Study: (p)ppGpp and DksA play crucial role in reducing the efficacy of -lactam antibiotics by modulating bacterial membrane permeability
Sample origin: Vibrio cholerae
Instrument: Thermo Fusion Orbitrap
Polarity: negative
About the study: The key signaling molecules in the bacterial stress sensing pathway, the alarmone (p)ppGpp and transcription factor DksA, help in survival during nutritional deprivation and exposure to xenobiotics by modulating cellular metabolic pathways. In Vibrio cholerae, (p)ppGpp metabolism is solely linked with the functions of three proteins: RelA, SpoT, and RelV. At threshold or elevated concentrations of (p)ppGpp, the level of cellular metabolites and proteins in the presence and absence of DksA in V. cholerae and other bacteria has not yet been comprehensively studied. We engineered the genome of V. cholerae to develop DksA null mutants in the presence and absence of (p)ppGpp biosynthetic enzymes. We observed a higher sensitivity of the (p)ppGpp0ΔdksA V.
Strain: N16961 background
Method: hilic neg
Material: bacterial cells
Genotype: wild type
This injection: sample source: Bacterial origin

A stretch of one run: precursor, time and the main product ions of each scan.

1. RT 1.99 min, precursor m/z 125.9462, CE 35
68.9953 100
69.0465 45
79.0091 43
97.8956 45

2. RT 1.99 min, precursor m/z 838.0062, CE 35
70.9457 97
72.9425 45
87.9723 71
89.9691 61
125.9456 48
140.9753 72
142.9724 100
195.9754 52
356.9823 47
409.9854 61
435.4881 43
445.9880 43
462.9891 74
463.9867 46
464.9861 50
481.3230 47
481.9877 61
499.6559 42

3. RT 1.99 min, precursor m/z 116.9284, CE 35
59.0133 26
63.0632 8
73.0289 32
99.9254 100
116.9281 67

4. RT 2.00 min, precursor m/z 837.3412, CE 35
70.9457 65
72.9428 68
87.9723 83
89.9692 43
123.9487 52
125.9458 43
140.9754 63
142.9724 100
195.9754 49
301.9827 38
354.9857 37
409.9859 52
426.9877 39
462.9883 67
463.6536 40
463.9874 36
480.6571 39
481.3216 63

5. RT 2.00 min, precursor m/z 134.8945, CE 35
99.9254 38
134.8942 100

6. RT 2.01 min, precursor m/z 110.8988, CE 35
67.0183 19
101.0560 16
110.8986 100

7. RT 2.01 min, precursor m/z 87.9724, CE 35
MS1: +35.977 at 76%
56.9419 81
58.5375 85
59.3330 84
71.9843 100
82.9261 82

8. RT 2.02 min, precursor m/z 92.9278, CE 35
59.0134 75
69.2598 58
69.7445 61
92.9273 100

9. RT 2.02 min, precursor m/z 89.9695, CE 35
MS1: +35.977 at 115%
53.6213 85
72.1890 100

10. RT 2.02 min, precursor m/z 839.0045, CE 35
70.9457 93
72.9426 65
87.9720 56
89.9691 53
123.9488 39
125.9458 39
140.9752 83
142.9724 100
193.9788 37
195.9758 58
355.9837 40
409.9861 45
436.4867 34
437.4873 34
447.3186 40
462.9894 42
464.9865 49
498.9900 34

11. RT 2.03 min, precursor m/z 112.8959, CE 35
50.0180 16
53.0551 15
59.0914 15
68.9954 100
97.9855 14

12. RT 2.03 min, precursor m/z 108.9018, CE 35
54.5418 18
79.2703 17
93.8115 21
98.4865 20
108.9015 100

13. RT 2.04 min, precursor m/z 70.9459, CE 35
66.5178 100

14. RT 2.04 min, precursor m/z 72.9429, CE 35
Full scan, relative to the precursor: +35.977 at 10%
50.4015 82
51.6852 86
52.5828 100
56.9020 82
57.8136 90
59.9510 81
65.5123 91

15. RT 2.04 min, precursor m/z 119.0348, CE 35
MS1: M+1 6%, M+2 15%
59.0135 100

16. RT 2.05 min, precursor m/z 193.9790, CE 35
51.1469 5
55.3018 6
57.8352 7
58.2673 6
70.9457 100
72.7369 6
87.9722 33
109.9509 7
144.4540 6
160.5465 7

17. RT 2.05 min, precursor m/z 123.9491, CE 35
58.0696 99
64.6614 100
82.8914 98
97.8312 90

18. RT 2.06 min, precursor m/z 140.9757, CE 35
59.0135 100
59.2364 8
70.5901 9
70.9457 48
86.1483 7
86.1722 9
128.2702 7
134.2904 9

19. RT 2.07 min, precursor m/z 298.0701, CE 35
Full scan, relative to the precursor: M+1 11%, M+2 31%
50.6978 83
51.7446 80
54.0583 82
55.1586 94
57.3819 87
64.1423 94
86.7475 95
88.6315 96
101.1881 90
143.3922 95
149.5437 91
167.9482 88
182.4107 100
211.7632 95

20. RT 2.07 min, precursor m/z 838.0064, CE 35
70.9458 95
72.9428 64
87.9723 86
89.9692 61
123.9487 40
125.9461 52
140.9754 100
142.9725 86
195.9753 53
356.9819 56
409.9854 58
445.3216 40
462.9898 60
463.6552 69
463.9870 43
481.3228 42
482.6528 39
498.9904 40

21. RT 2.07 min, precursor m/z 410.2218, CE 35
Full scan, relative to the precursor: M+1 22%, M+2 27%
70.9457 98
72.9428 65
87.9722 83
89.9694 64
91.9661 18
108.9193 15
110.8984 18
123.0551 16
123.9488 41
125.9458 58
140.9756 87
142.9725 100
144.9696 28
157.9724 22
193.9788 20
195.9756 42
197.9730 19
329.2274 15

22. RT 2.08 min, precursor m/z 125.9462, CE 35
53.2752 92
53.3035 77
67.8608 76
68.9952 100
77.2247 83
80.3560 90
81.7163 83
92.6242 92
95.9725 83

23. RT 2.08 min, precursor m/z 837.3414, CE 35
70.9458 93
72.9426 45
87.9722 68
89.9690 41
123.9487 57
125.9460 44
140.9755 84
142.9725 100
193.9785 45
195.9758 53
408.9864 37
409.9858 53
444.6557 44
445.3209 54
445.9885 42
462.9886 59
463.6551 46
463.9863 36

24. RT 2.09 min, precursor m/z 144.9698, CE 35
63.0850 80
71.9445 88
72.9427 100
111.0162 71

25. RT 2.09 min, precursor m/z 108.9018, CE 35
50.0602 22
67.4134 19
76.4235 18
81.6608 18
82.2097 20
82.7634 22
88.3271 18
108.9017 100

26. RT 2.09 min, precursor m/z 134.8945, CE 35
59.0135 2
99.9254 41
134.8942 100

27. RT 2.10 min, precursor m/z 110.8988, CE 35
58.5096 23
68.2026 21
70.4104 29
74.6828 24
92.9692 23
109.3298 25
110.8985 100

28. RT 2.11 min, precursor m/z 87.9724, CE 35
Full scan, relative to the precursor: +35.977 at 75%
53.3093 95
57.4314 100
57.4489 87
67.7990 85
79.8950 96

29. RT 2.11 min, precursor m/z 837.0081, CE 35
70.9457 100
72.9428 57
87.9722 81
89.9691 35
123.9486 51
125.9458 36
140.9754 80
142.9725 78
193.9783 52
195.9756 53
248.9793 34
354.9848 33
356.9832 52
409.9855 32
445.3207 34
462.9892 77
479.9908 33
480.6573 63

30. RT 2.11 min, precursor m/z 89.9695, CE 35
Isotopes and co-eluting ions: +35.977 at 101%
53.2045 73
56.5832 78
60.3607 83
60.3946 80
68.3898 72
69.1171 100
74.1578 76
77.1485 91
82.0296 78
